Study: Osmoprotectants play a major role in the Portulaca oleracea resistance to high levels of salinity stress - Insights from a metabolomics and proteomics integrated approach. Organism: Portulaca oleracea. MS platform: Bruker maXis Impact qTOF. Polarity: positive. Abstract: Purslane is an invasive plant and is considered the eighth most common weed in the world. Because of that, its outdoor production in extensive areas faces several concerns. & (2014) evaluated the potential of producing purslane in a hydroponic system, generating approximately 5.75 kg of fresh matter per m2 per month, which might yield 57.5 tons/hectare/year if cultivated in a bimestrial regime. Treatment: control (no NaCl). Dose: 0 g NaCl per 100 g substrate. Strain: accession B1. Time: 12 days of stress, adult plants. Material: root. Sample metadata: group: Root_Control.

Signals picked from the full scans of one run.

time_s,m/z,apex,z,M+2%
321,777.896,9.6e2,3,-
321,797.913,9.2e2,-,-
321,593.513,9.1e2,-,-
321,306.895,8.3e2,-,-
321,526.432,8.1e2,-,-
322,642.801,8.4e2,-,-
322,932.677,7.8e2,3,-
322,490.859,7.8e2,-,-
322,1222.989,6.7e2,-,-
322,359.316,9.3e2,-,-
322,654.333,8.0e2,-,-
322,576.506,7.3e2,-,-
323,331.923,8.8e2,-,-
323,701.176,7.3e2,-,-
323,739.202,1.1e3,-,-
323,955.688,9.7e2,-,-
323,623.031,8.6e2,-,-
324,300.895,9.8e2,-,-
324,788.612,7.7e2,-,-
324,299.875,1.1e3,-,-
324,744.672,9.8e2,-,-
324,371.228,8.1e2,-,-
324,971.706,7.8e2,-,-
325,473.829,1.2e3,-,-
325,509.848,9.3e2,-,-
325,693.494,9.2e2,-,-
325,874.633,9.0e2,-,-
325,983.702,1.0e3,-,-
325,689.753,7.4e2,-,-
325,681.829,7.4e2,-,-
326,1012.723,9.5e2,-,-
326,300.929,8.1e2,-,-
326,952.695,6.9e2,-,-
327,719.854,1.1e3,-,-
327,550.628,7.7e2,-,-
327,739.872,1.3e3,-,-
328,354.285,9.0e2,-,-
328,1521.969,8.0e2,-,-
328,506.851,6.8e2,-,-
328,430.911,1.3e3,-,-
328,642.802,9.8e2,-,-
328,1042.246,9.4e2,-,-
328,571.387,8.7e2,-,-
328,766.654,7.6e2,-,-
329,723.629,1.1e3,-,-
329,661.814,1.0e3,-,-
329,327.078,8.8e2,-,-
329,433.334,8.3e2,-,-
329,835.939,7.7e2,-,-
330,436.277,1.1e3,-,-
330,778.567,9.9e2,-,-
330,894.648,8.9e2,-,-
331,360.322,8.6e2,-,-
331,933.010,6.9e2,-,-
331,438.379,1.2e3,-,-
331,817.261,1.1e3,-,-
331,432.420,1.0e3,-,-
331,658.489,9.2e2,-,-
331,1071.772,7.8e2,-,-
332,636.555,1.2e3,1,-
333,436.363,1.1e3,-,-
333,984.204,8.5e2,-,-
333,722.514,9.8e2,-,-
333,955.183,9.6e2,2,-
333,1041.745,7.2e2,-,-
334,809.577,1.0e3,2,-
334,359.315,9.8e2,-,-
334,739.870,9.2e2,-,-
334,720.526,8.4e2,-,-
334,781.058,7.0e2,-,-
334,816.926,1.3e3,-,-
334,897.140,9.6e2,-,-
335,874.967,1.2e3,-,-
335,738.599,9.3e2,-,-
335,571.387,7.5e2,-,-
336,855.286,9.5e2,-,-
336,925.661,9.3e2,-,-
336,521.454,1.2e3,-,-
336,913.663,1.2e3,3,-
337,353.266,1.1e3,-,-
337,490.860,7.4e2,-,-
337,509.848,9.2e2,-,-
337,933.346,9.0e2,-,-
337,306.894,8.9e2,-,-
337,495.831,8.7e2,-,-
337,299.258,8.6e2,-,-
337,700.507,8.6e2,-,-
337,881.688,8.4e2,-,-
337,758.220,8.2e2,-,-
338,1042.748,8.7e2,-,-
338,798.248,8.6e2,-,-
338,406.327,8.0e2,-,-
338,453.342,7.6e2,-,-
339,720.526,9.1e2,-,-
339,354.284,9.9e2,-,-
339,363.312,7.5e2,-,-
340,846.702,1.2e3,1,-
340,858.701,1.1e3,-,-
340,810.079,9.8e2,-,-
340,893.977,8.8e2,3,-
340,1100.286,8.2e2,-,-
340,642.804,6.9e2,-,-
341,867.619,1.1e3,-,-
341,926.163,1.1e3,-,-
341,855.286,9.6e2,1,-
341,324.152,8.8e2,-,-
341,955.683,7.4e2,-,-
341,423.399,1.2e3,-,-
341,777.896,1.0e3,-,-
341,315.156,9.2e2,-,-
342,506.854,8.8e2,-,-
342,991.045,8.1e2,-,-
342,932.677,7.9e2,3,-
342,681.160,9.4e2,-,-
342,952.690,7.0e2,-,-
343,297.242,8.8e2,-,-
343,662.149,8.4e2,-,-
343,483.513,8.2e2,-,-
344,984.705,7.9e2,-,-
344,415.273,7.0e2,-,-
344,700.507,9.9e2,-,-
344,1070.767,9.1e2,-,-
344,368.426,7.1e2,-,-
345,300.199,7.9e2,-,-
345,933.344,1.0e3,-,-
345,814.632,9.0e2,-,-
346,739.202,1.2e3,-,-
346,526.430,9.4e2,-,-
347,780.555,1.2e3,2,-
347,913.998,9.2e2,-,-
347,684.200,6.7e2,-,-
347,838.597,8.8e2,-,-
347,327.077,7.5e2,-,-
348,700.842,1.1e3,-,-
348,657.484,7.4e2,-,-
348,345.136,9.4e2,-,-
349,295.299,1.2e3,-,-
349,378.900,1.0e3,-,-
349,1042.245,9.1e2,-,-
349,913.327,8.8e2,-,-
350,751.535,1.1e3,-,-
350,362.866,9.6e2,-,-
350,495.831,8.7e2,-,-
350,701.179,8.1e2,-,-
351,797.913,1.0e3,-,-
351,1100.289,8.0e2,-,-
351,623.030,7.8e2,-,-
351,604.835,7.0e2,-,-
351,747.796,6.9e2,-,-
351,983.702,9.9e2,-,-
351,955.181,9.6e2,-,-
351,326.887,7.2e2,-,-
352,486.305,1.2e3,-,-
352,371.229,8.0e2,-,-
352,991.051,7.7e2,-,-
352,932.674,7.4e2,-,-
352,341.306,8.2e2,-,-
352,874.633,7.8e2,-,-
352,489.807,7.1e2,-,-
353,300.930,9.9e2,-,-
353,778.566,8.8e2,-,-
353,839.098,8.6e2,-,-
353,483.343,8.4e2,-,-
354,517.426,8.9e2,-,-
354,511.472,7.3e2,-,-
354,1010.732,6.8e2,-,-
354,893.538,7.5e2,-,-
355,339.345,1.1e3,-,-
355,971.704,1.0e3,-,-
355,461.361,9.2e2,-,-
355,739.201,9.1e2,-,-
355,867.618,8.0e2,-,-
355,324.152,1.2e3,-,-
355,299.873,9.1e2,-,-
355,675.246,8.6e2,-,-
355,308.194,7.4e2,-,-
355,359.315,7.3e2,-,-
356,719.855,7.3e2,-,-
356,629.511,6.8e2,-,-
356,925.660,1.0e3,-,-
356,550.629,8.2e2,-,-
357,362.864,8.6e2,-,-
357,571.388,7.9e2,-,-
357,810.076,8.8e2,-,-
357,777.900,8.4e2,-,-
357,306.893,8.3e2,-,-
357,720.524,7.8e2,-,-
358,681.158,7.6e2,-,-
358,875.301,1.2e3,-,-
358,484.444,1.0e3,-,-
358,894.648,8.7e2,-,-
358,353.266,8.0e2,-,-
358,897.139,7.3e2,-,-
359,607.467,1.2e3,-,-
359,893.979,8.6e2,-,-
359,431.241,8.5e2,-,-
359,417.263,8.3e2,-,-
360,664.465,8.6e2,-,-
360,781.057,7.8e2,-,-
360,495.833,1.0e3,-,-
360,835.938,9.4e2,-,-
360,420.320,7.6e2,-,-
360,689.755,7.3e2,-,-
360,704.264,6.8e2,-,-
361,489.806,1.0e3,-,-
361,438.379,9.8e2,-,-
361,531.852,8.5e2,-,-
361,336.930,8.2e2,-,-
362,1521.968,1.2e3,-,-
362,453.784,1.2e3,-,-
362,952.690,9.2e2,-,-
362,971.706,8.7e2,-,-
362,510.848,7.0e2,-,-
363,591.495,1.0e3,-,-
363,300.930,9.0e2,-,-
363,585.495,7.5e2,-,-
363,327.079,7.7e2,-,-
364,378.900,9.8e2,-,-
364,313.273,9.6e2,-,-
364,797.913,9.5e2,-,-
364,810.079,8.2e2,-,-
364,431.241,7.2e2,-,-
365,414.380,8.3e2,-,-
365,760.219,8.3e2,-,-
365,496.421,6.8e2,-,-
366,926.161,8.5e2,-,-
366,868.120,1.3e3,-,-
366,430.912,1.1e3,-,-
366,719.855,8.4e2,-,-
366,397.271,8.2e2,-,-
366,425.375,7.8e2,-,-
366,371.228,7.5e2,-,-
366,430.408,6.8e2,-,-
367,897.141,1.0e3,-,-
367,308.194,9.7e2,-,-
367,816.590,7.6e2,-,-
367,983.701,6.8e2,-,-
367,705.620,1.2e3,-,-
367,913.995,1.1e3,-,-
367,932.674,7.3e2,-,-
367,875.635,7.2e2,-,-
368,545.507,1.1e3,-,-
368,395.424,6.8e2,-,-
368,719.026,7.1e2,-,-
369,435.360,7.9e2,-,-
369,855.955,1.3e3,-,-
369,809.577,8.9e2,-,-
369,781.056,7.9e2,-,-
370,778.565,1.2e3,-,-
370,689.755,7.2e2,-,-
370,634.488,1.0e3,-,-
370,1071.267,8.8e2,-,-
371,683.637,1.1e3,-,-
371,642.800,8.2e2,-,-
371,360.322,8.6e2,-,-
371,299.873,7.7e2,-,-
372,925.661,1.0e3,-,-
372,461.363,9.0e2,-,-
372,452.395,8.6e2,-,-
372,353.267,8.6e2,-,-
372,835.935,8.4e2,-,-
372,424.363,7.3e2,-,-
372,429.410,1.3e3,-,-
372,468.389,9.6e2,-,-
372,718.776,9.0e2,-,-
372,952.354,8.3e2,-,-
373,838.597,9.5e2,-,-
373,664.466,8.0e2,-,-
373,991.050,7.2e2,-,-
373,797.243,1.2e3,-,-
373,1070.763,7.6e2,-,-
373,867.619,7.6e2,-,-
374,739.203,8.6e2,-,-
374,739.871,8.0e2,-,-
374,1013.223,7.8e2,-,-
374,911.671,7.2e2,-,-
374,836.608,1.1e3,-,-
374,612.556,8.7e2,-,-
374,362.867,7.8e2,-,-
374,367.113,7.6e2,-,-
375,433.330,1.1e3,-,-
375,839.099,1.1e3,-,-
375,378.899,9.6e2,-,-
375,758.220,8.7e2,-,-
375,395.424,8.2e2,-,-
375,893.981,9.0e2,3,-
375,1521.968,7.0e2,-,-
376,662.146,8.4e2,-,-
376,835.939,1.0e3,-,-
376,954.682,8.7e2,-,-
377,933.344,8.1e2,-,-
377,681.828,7.9e2,-,-
377,623.031,7.8e2,-,-
378,545.457,8.3e2,-,-
378,704.013,7.6e2,-,-
379,430.911,1.2e3,-,-
379,438.379,9.2e2,-,-
379,345.137,8.1e2,-,-
380,406.328,7.9e2,-,-
380,1041.745,7.7e2,-,-
380,664.464,8.1e2,-,-
380,354.284,6.9e2,-,-
381,777.896,1.2e3,-,-
381,297.242,9.9e2,-,-
381,971.704,9.1e2,-,-
381,424.363,7.5e2,-,-
381,952.690,7.4e2,-,-
381,482.405,1.2e3,-,-
381,299.873,1.1e3,-,-
381,378.900,9.8e2,-,-
381,910.672,9.4e2,-,-
381,984.205,9.0e2,-,-
382,495.832,1.0e3,-,-
382,1013.728,7.1e2,-,-
382,468.390,8.0e2,-,-
383,720.190,1.0e3,3,-
383,926.162,8.4e2,-,-
383,838.596,9.2e2,-,-
383,461.364,7.0e2,-,-
384,571.387,8.3e2,-,-
384,933.676,8.1e2,-,-
384,492.882,7.1e2,-,-
384,959.961,6.9e2,-,-
384,1029.745,8.0e2,-,-
385,397.270,7.3e2,-,-
385,340.258,7.1e2,-,-
385,1042.745,6.8e2,-,-
385,855.285,6.8e2,-,-
385,345.136,1.3e3,-,-
385,758.551,9.8e2,-,-
385,868.120,9.0e2,-,-
385,972.039,7.5e2,-,-
386,438.378,1.0e3,-,-
386,406.329,1.0e3,-,-
386,509.847,8.6e2,-,-
386,661.812,7.8e2,-,-
387,894.314,1.1e3,-,-
387,1042.245,7.8e2,-,-
387,1129.308,7.2e2,-,-
387,700.842,1.1e3,-,-
387,690.006,8.1e2,-,-
387,372.887,7.2e2,-,-
388,471.795,1.1e3,-,-
388,855.956,9.1e2,-,-
388,913.996,7.8e2,-,-
388,791.632,7.7e2,-,-
388,797.913,1.1e3,-,-
389,388.254,1.1e3,-,-
389,662.148,1.1e3,-,-
389,836.606,8.9e2,-,-
389,983.701,9.1e2,-,-
389,642.800,8.1e2,-,-
389,762.309,7.9e2,-,-
390,549.406,9.7e2,-,-
390,700.509,9.1e2,-,-
390,473.828,1.1e3,-,-
390,894.652,1.1e3,-,-
390,1012.723,9.1e2,-,-
390,718.776,8.8e2,-,-
391,839.099,1.1e3,-,-
391,497.492,1.1e3,-,-
391,954.682,8.9e2,-,-
391,780.556,8.1e2,-,-
391,431.241,8.0e2,-,-
392,523.865,9.8e2,-,-
392,874.632,8.9e2,-,-
392,913.326,8.4e2,-,-
392,991.052,7.7e2,-,-
392,764.604,7.3e2,-,-
392,353.264,6.9e2,-,-
393,855.620,1.2e3,-,-
393,704.265,9.6e2,-,-
393,468.389,7.8e2,-,-
393,339.347,1.3e3,-,-
393,354.284,1.3e3,-,-
393,875.302,1.1e3,-,-
393,971.370,7.8e2,-,-
393,781.057,7.8e2,-,-
394,925.663,8.9e2,-,-
394,720.524,7.0e2,-,-
394,923.010,1.0e3,-,-
394,550.629,9.6e2,-,-
394,362.866,8.1e2,-,-
395,308.193,8.5e2,-,-
395,816.590,7.9e2,-,-
395,836.605,9.3e2,-,-
396,797.578,1.1e3,-,-
396,306.894,1.1e3,-,-
396,867.620,9.4e2,-,-
396,809.576,8.5e2,-,-
396,778.569,8.2e2,-,-
396,817.261,1.0e3,-,-
396,581.396,1.0e3,-,-
396,430.911,9.9e2,-,-
396,664.463,8.3e2,-,-
397,661.811,8.8e2,3,-
397,341.304,8.5e2,-,-
397,681.492,7.9e2,3,-
397,297.877,7.2e2,-,-
397,299.258,6.8e2,-,-
